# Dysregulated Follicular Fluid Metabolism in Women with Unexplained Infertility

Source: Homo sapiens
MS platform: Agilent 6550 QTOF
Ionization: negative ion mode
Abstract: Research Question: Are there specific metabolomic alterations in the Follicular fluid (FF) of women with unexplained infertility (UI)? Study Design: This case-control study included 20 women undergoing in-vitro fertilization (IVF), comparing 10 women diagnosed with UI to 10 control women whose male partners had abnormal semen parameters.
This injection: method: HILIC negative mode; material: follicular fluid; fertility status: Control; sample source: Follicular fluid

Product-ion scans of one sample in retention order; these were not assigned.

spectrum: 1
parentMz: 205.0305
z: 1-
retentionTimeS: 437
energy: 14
msms:
- [111.0056, 100]
- [112.0085, 16]
- [143.0314, 11]
- [143.0465, 7]
- [162.9957, 6]
- [108.0400, 6]
- [100.0461, 5]
- [144.0328, 4]
- [118.0283, 4]
- [113.0063, 3]
- [109.0222, 3]
- [120.0264, 2]
- [145.0418, 2]

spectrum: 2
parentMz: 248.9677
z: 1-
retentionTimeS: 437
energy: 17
msms:
- [248.9660, 100]
- [116.9904, 4]
- [179.0244, 4]
- [230.8867, 3]
- [178.9772, 3]
- [106.0398, 2]
- [230.9819, 2]
- [143.8597, 1]
- [218.8943, 1]
- [212.0043, 1]
- [221.0005, 1]
- [186.9979, 1]

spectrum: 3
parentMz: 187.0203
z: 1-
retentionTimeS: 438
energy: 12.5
msms:
- [125.0211, 100]
- [168.8584, 43]
- [187.0208, 37]
- [115.0347, 33]
- [119.0105, 31]
- [117.1184, 25]
- [146.1149, 25]
- [146.0218, 22]
- [171.0687, 21]
- [113.9372, 18]
- [102.9328, 17]
- [125.0760, 15]
- [170.8498, 14]
- [101.0246, 14]
- [144.0329, 13]
- [159.0438, 11]
- [145.0207, 10]
- [144.0644, 9]
- [162.0192, 8]
- [114.0453, 8]
- [115.0856, 5]

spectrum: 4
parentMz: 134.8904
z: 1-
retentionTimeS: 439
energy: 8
msms:
- [134.8907, 100]
- [100.9232, 23]
- [107.0255, 11]
- [118.8885, 7]

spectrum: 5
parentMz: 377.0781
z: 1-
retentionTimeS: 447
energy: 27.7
msms:
- [101.0196, 100]
- [221.0499, 95]
- [179.0536, 61]
- [229.0436, 50]
- [222.9835, 46]
- [112.0349, 46]
- [119.0127, 40]
- [308.9869, 39]
- [130.0972, 38]
- [294.9679, 35]
- [113.0065, 34]
- [212.9941, 33]
- [235.0427, 30]
- [143.0349, 29]
- [221.9954, 27]
- [149.0425, 27]
- [275.0453, 21]
- [341.0789, 20]
- [134.0193, 20]
- [167.0105, 19]
- [161.0413, 19]
- [143.0162, 18]
- [201.0927, 17]
- [289.0003, 16]
- [224.0650, 16]
- [287.9830, 15]
- [229.9089, 15]
- [227.0406, 13]

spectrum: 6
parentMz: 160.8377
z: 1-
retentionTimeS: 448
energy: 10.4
msms:
- [160.8344, 100]
- [118.0252, 38]
- [144.0812, 25]
- [119.0214, 14]
- [145.8669, 7]

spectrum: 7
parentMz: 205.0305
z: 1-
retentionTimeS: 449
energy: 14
msms:
- [111.0054, 100]
- [112.0091, 18]
- [113.0093, 17]
- [118.0281, 14]
- [175.0323, 12]
- [143.0182, 12]
- [119.0119, 12]
- [160.8336, 9]
- [189.0120, 5]
- [184.9284, 3]

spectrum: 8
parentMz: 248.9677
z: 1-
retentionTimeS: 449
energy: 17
msms:
- [248.9678, 100]
- [164.0337, 4]
- [119.0062, 3]
- [147.0183, 3]
- [201.9707, 3]
- [138.0065, 2]
- [149.0722, 2]
- [154.9316, 2]
- [188.0950, 2]
- [130.0874, 2]
- [233.1408, 1]
- [193.0264, 1]
- [169.0704, 1]
- [148.0240, 1]

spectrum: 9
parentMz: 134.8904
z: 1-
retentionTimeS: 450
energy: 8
msms:
- [134.8904, 100]
- [101.9178, 8]
- [109.0371, 5]
- [115.9156, 3]
- [100.9220, 1]

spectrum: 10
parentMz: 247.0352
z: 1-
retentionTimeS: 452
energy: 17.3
msms:
- [134.0395, 100]
- [194.0668, 91]
- [119.0127, 87]
- [159.9957, 61]
- [198.8803, 58]
- [192.9587, 57]
- [161.0290, 53]
- [174.0553, 52]
- [231.0772, 50]
- [111.0056, 50]
- [228.9743, 42]
- [127.9951, 32]
- [230.9997, 32]
- [149.0179, 30]
- [175.0396, 26]
- [158.9899, 22]
- [180.9863, 21]
- [233.0897, 18]
- [127.0382, 18]
- [108.0207, 14]
- [176.0453, 12]

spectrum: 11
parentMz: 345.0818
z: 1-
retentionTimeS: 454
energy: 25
msms:
- [345.0816, 100]
- [119.0138, 37]
- [245.0897, 32]
- [226.9045, 27]
- [253.0304, 24]
- [193.0266, 21]
- [115.0251, 21]
- [139.9892, 20]
- [253.0145, 19]
- [118.0056, 19]
- [222.9979, 19]
- [152.0077, 18]
- [208.0085, 17]
- [179.0297, 17]
- [121.0294, 17]
- [115.9456, 16]
- [227.0460, 16]
- [237.0337, 16]
- [145.0453, 16]
- [137.0187, 14]
- [282.1142, 14]
- [155.1138, 12]
- [229.9987, 12]
- [328.9777, 12]
- [225.0308, 12]
- [155.0012, 12]
- [238.0473, 11]
- [248.9669, 11]

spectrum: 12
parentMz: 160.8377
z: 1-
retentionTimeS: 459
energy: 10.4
msms:
- [160.8384, 100]
- [118.0265, 31]
- [119.0307, 16]
- [143.8879, 12]
- [118.0025, 3]

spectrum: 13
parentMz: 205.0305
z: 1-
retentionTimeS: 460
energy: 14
msms:
- [111.0049, 100]
- [143.0297, 17]
- [185.9998, 16]
- [162.0094, 16]
- [112.0058, 13]
- [118.9875, 12]
- [161.0170, 12]
- [120.0379, 8]
- [117.0115, 8]
- [154.9963, 8]
- [125.0287, 6]
- [114.9995, 4]
- [168.8667, 4]
- [161.9882, 4]
- [144.0289, 4]
- [105.0276, 4]
- [166.9154, 2]

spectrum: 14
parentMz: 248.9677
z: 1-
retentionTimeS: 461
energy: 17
msms:
- [248.9665, 100]
- [161.0165, 4]
- [203.9903, 4]
- [124.0066, 4]
- [106.0552, 4]
- [162.0195, 3]
- [163.0191, 3]
- [228.9807, 2]
- [177.8540, 2]
- [198.9491, 2]
- [178.8561, 2]
- [188.9794, 2]
- [156.0172, 2]
- [179.0621, 2]
- [210.9799, 2]
- [206.0190, 1]
- [214.8517, 1]

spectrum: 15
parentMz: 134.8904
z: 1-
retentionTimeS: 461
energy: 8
msms:
- [134.8910, 100]
- [100.9221, 11]
- [107.0462, 8]
- [108.0322, 2]

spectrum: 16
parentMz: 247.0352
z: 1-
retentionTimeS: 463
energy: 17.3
msms:
- [175.0348, 100]
- [132.0393, 67]
- [148.1571, 57]
- [231.0620, 53]
- [181.0046, 48]
- [206.0090, 45]
- [173.0781, 41]
- [134.0476, 38]
- [188.9746, 36]
- [184.9942, 32]
- [178.0316, 25]
- [230.9184, 22]
- [188.0695, 12]

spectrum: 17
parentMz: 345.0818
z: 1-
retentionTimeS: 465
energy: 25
msms:
- [345.0801, 100]
- [119.0127, 76]
- [253.0359, 34]
- [291.0825, 25]
- [246.0966, 23]
- [245.0928, 21]
- [145.0411, 17]
- [118.9873, 15]
- [116.9982, 13]
- [273.0840, 13]
- [176.8548, 11]
- [126.0238, 11]
- [102.0541, 11]
- [248.9622, 11]
- [198.0120, 10]
- [143.1092, 10]
- [237.0327, 10]
- [301.0871, 10]
- [244.0030, 9]
- [328.1194, 9]
- [330.2231, 9]
- [238.9558, 9]
- [143.0382, 9]
- [121.0273, 9]
- [230.0726, 8]
- [164.0053, 8]
- [173.0139, 8]
- [160.9970, 8]

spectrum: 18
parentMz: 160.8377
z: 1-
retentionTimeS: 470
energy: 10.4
msms:
- [160.8354, 100]
- [118.0246, 39]
- [137.0187, 33]
- [118.0057, 23]
- [109.0222, 14]
- [145.8920, 10]

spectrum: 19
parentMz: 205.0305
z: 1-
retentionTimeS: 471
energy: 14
msms:
- [111.0039, 100]
- [112.0090, 22]
- [120.0105, 13]
- [150.8656, 11]
- [147.0428, 7]
- [143.0303, 6]
- [143.0590, 6]
- [125.8708, 6]
- [146.0943, 4]
- [140.9843, 4]
- [115.0737, 2]
- [181.0000, 2]
- [157.0001, 2]

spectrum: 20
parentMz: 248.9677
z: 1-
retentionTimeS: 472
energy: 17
msms:
- [248.9662, 100]
- [120.0420, 7]
- [189.0332, 7]
- [132.0324, 5]
- [152.0814, 4]
- [136.9657, 4]
- [177.8540, 3]
- [234.8019, 3]
- [206.9448, 2]
- [148.9958, 2]
- [155.9868, 1]
- [156.9842, 1]
- [175.0396, 1]
- [207.0248, 1]
- [154.9824, 1]

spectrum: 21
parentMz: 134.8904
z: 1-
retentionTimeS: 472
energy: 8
msms:
- [134.8900, 100]
- [100.9208, 20]
- [123.0049, 17]
- [108.0070, 16]
- [105.1132, 5]

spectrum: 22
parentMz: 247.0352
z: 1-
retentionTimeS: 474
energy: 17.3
msms:
- [111.0751, 100]
- [168.0642, 49]
- [159.0248, 42]
- [128.9922, 40]
- [230.9290, 36]
- [208.9783, 34]
- [117.0621, 30]
- [119.0138, 24]
- [109.0629, 22]
- [132.0781, 19]
- [175.0387, 14]
- [178.0096, 10]

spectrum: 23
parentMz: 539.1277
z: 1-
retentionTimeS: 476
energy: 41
msms:
- [113.0214, 100]
- [101.0200, 50]
- [221.0591, 30]
- [119.0321, 25]
- [179.0482, 12]
- [111.0026, 11]
- [161.0368, 11]
- [383.1173, 10]
- [222.0661, 7]
- [168.0076, 5]
- [143.0308, 5]
- [264.9745, 5]
- [314.9796, 4]
- [115.0362, 4]
- [503.1497, 4]
- [308.9910, 4]
- [295.9846, 4]
- [497.1384, 4]
- [430.0894, 4]
- [516.0726, 4]
- [128.0368, 4]
- [315.8250, 3]
- [385.0613, 3]
- [190.0096, 3]
- [107.0498, 3]
- [131.0258, 3]
- [132.0281, 3]
- [125.0212, 3]

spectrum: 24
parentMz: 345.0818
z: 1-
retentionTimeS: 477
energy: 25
msms:
- [345.0787, 100]
- [119.0135, 90]
- [253.0294, 50]
- [245.0829, 43]
- [291.0954, 23]
- [248.9622, 19]
- [183.1283, 18]
- [297.0091, 17]
- [104.0485, 17]
- [201.0852, 16]
- [203.0404, 14]
- [115.0478, 14]
- [256.0442, 13]
- [226.9307, 13]
- [311.0343, 12]
- [248.9347, 12]
- [242.0935, 11]
- [257.9141, 11]
- [292.0985, 11]
- [231.0676, 10]
- [148.9193, 10]
- [118.0245, 9]
- [164.0019, 9]
- [278.9960, 8]
- [168.0104, 8]
- [315.1748, 8]
- [248.0784, 8]
- [309.0417, 7]

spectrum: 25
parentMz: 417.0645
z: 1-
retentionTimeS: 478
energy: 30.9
msms:
- [329.0854, 100]
- [330.0850, 33]
- [209.0432, 17]
- [119.0138, 10]
- [107.0300, 9]
- [108.0139, 7]
- [158.0824, 6]
- [108.0368, 6]
- [134.0199, 6]
- [209.1092, 5]
- [195.0199, 4]
- [179.1087, 4]
- [300.0811, 4]
- [302.0752, 4]
- [146.0108, 4]
- [245.1312, 4]
- [104.9945, 3]
- [239.0473, 3]
- [347.0905, 3]
- [270.9588, 3]
- [273.0882, 3]
- [331.0968, 3]
- [155.0661, 3]
- [362.8965, 3]
- [201.0516, 3]
- [123.0396, 3]
- [125.0949, 3]
- [194.0590, 3]

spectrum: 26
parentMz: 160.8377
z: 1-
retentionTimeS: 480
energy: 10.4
msms:
- [160.8377, 100]
- [118.0231, 48]
- [119.0252, 19]
- [145.8902, 7]
- [143.8848, 7]

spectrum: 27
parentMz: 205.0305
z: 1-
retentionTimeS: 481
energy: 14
msms:
- [111.0054, 100]
- [143.0266, 31]
- [110.9796, 13]
- [130.9703, 12]
- [162.0355, 9]
- [112.9855, 8]
- [174.0460, 7]
- [162.0502, 7]
- [172.9544, 7]
- [112.0016, 7]
- [154.9790, 6]
- [150.8552, 5]
- [113.0127, 5]
- [166.0600, 5]
- [148.9814, 4]
- [164.0644, 3]
- [175.0396, 3]
- [154.9924, 3]
- [111.0303, 2]

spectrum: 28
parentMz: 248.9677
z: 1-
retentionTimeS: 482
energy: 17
msms:
- [248.9663, 100]
- [175.0396, 5]
- [146.0394, 3]
- [234.8933, 3]
- [232.0417, 3]
- [190.0500, 3]
- [134.0222, 2]
- [196.9892, 2]
- [196.9357, 2]
- [129.1465, 2]
- [119.0062, 2]
- [153.0014, 1]
- [109.9212, 1]
- [134.0465, 1]
- [122.0490, 1]

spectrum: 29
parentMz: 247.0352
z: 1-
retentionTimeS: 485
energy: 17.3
msms:
- [192.9542, 100]
- [104.0327, 82]
- [150.0176, 68]
- [178.9866, 66]
- [185.0561, 62]
- [154.9377, 51]
- [160.8964, 41]
- [247.0375, 37]
- [154.9817, 24]
- [132.8835, 18]
- [170.0225, 14]
- [160.9132, 8]

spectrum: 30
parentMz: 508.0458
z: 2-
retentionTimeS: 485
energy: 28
msms:
- [840.1347, 100]
- [841.1360, 51]
- [420.0664, 33]
- [420.5711, 21]
- [842.1486, 19]
- [406.0658, 15]
- [118.0270, 11]
- [843.1415, 10]
- [841.0591, 10]
- [407.5772, 9]
- [839.1177, 9]
- [459.0858, 7]
- [811.1345, 7]
- [812.1367, 7]
- [398.0764, 7]
- [460.0913, 6]
- [361.0552, 6]
- [391.5658, 6]
- [407.0467, 6]
- [797.1434, 6]
- [395.0947, 5]
- [484.0611, 5]
- [421.0687, 5]
- [796.1561, 5]
- [784.1501, 5]
- [116.0433, 5]
- [840.0190, 5]
- [432.0994, 5]
